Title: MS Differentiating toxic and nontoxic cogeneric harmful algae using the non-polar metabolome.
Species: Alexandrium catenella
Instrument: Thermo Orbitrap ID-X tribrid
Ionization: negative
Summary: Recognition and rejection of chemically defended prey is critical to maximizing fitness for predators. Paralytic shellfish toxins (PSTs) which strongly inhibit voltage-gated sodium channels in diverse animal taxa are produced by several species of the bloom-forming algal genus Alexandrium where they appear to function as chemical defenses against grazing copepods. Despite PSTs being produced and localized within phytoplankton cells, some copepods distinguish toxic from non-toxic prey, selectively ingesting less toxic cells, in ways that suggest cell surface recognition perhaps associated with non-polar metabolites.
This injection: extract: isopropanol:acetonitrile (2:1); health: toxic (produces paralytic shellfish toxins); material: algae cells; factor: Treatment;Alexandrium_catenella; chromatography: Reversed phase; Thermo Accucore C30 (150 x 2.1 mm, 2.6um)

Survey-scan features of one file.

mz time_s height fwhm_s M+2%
549.018 568 9.5e4 154 -
254.987 568 8.7e4 112 -
569.022 568 1.2e5 153 -
433.012 568 1.1e5 148 -
351.008 568 1.0e5 10 -
431.012 570 1.3e5 28 -
501.000 570 9.4e4 110 -
633.036 570 1.0e5 190 -
257.052 571 1.8e5 7 -
844.595 572 1.8e5 7 -
765.483 572 9.6e4 9 -
811.464 575 9.3e4 8 -
383.014 575 8.8e4 7 -
593.042 576 9.5e4 43 -
531.027 576 1.0e5 39 -
197.963 576 9.8e4 41 -
447.028 576 9.2e4 52 -
351.008 577 1.1e5 6 -
533.006 577 9.0e4 68 -
637.010 577 8.4e4 11 -
551.037 578 1.8e5 5 -
593.082 580 2.5e5 43 -
483.009 580 1.3e5 99 -
523.002 580 9.8e4 114 -
701.023 580 8.4e4 108 -
551.037 580 1.5e5 3 -
173.435 581 8.6e4 31 -
351.008 582 8.7e4 7 -
551.037 584 1.4e5 10 -
449.023 585 9.8e4 34 -
581.022 587 9.2e4 140 -
715.039 587 8.8e4 91 -
497.025 589 9.7e4 163 -
647.051 589 8.6e4 66 -
401.005 590 9.8e4 33 -
1766.955 591 9.4e4 16 -
844.595 592 1.1e5 8 -
368.999 593 9.0e4 7 -
597.017 593 1.1e5 56 -
615.008 593 8.6e4 91 -
351.008 595 9.3e4 5 -
368.999 596 8.7e4 6 -
599.013 596 9.0e4 75 -
651.026 603 9.1e4 148 -
351.008 605 8.3e4 7 -
368.999 610 8.5e4 24 -
432.865 612 1.1e5 107 -
643.059 612 9.9e4 21 -
298.996 628 8.6e4 21 -
226.995 632 8.8e4 20 -
1265.983 640 1.5e5 284 -
306.919 641 1.9e5 101 -
374.906 645 2.4e5 107 -
636.827 647 1.8e5 91 -
625.110 649 9.9e4 103 -
639.126 650 8.8e4 26 -
502.850 651 9.2e4 57 -
200.998 651 8.8e4 51 -
570.837 652 1.3e5 63 -
376.903 653 9.5e4 98 -
500.853 654 1.4e5 99 -
842.787 655 8.4e4 38 -
512.879 657 1.4e5 96 -
657.075 659 1.1e5 46 -
568.839 659 1.5e5 98 -
706.812 664 1.4e5 58 -
645.056 664 1.1e5 82 -
580.865 665 1.4e5 93 -
581.526 665 8.7e4 51 -
218.989 667 1.1e5 62 -
704.815 667 1.7e5 91 -
772.802 668 1.6e5 81 -
173.435 672 9.1e4 22 -
623.113 673 1.0e5 100 -
510.882 675 3.8e5 96 -
646.856 676 4.0e5 90 -
609.098 678 1.0e5 80 -
578.868 678 4.2e5 95 -
611.095 678 1.0e5 54 -
173.436 678 9.9e4 11 -
238.932 680 1.3e5 103 -
631.040 683 8.7e4 122 -
638.824 687 1.2e5 74 -
976.765 687 1.1e5 53 -
840.790 688 1.4e5 72 -
444.891 690 1.3e5 85 -
659.071 692 1.2e5 104 -
782.831 693 3.6e5 79 -
774.799 693 9.9e4 81 -
908.777 694 1.0e5 64 -
442.894 696 3.2e5 107 -
648.853 697 1.6e5 69 -
850.819 700 2.7e5 56 -
716.841 701 1.3e5 60 -
852.816 701 8.4e4 43 -
714.844 701 3.8e5 88 -
918.806 701 2.1e5 49 -
889.827 701 8.9e4 7 -
1054.782 702 1.3e5 4 -
784.828 702 1.1e5 54 -
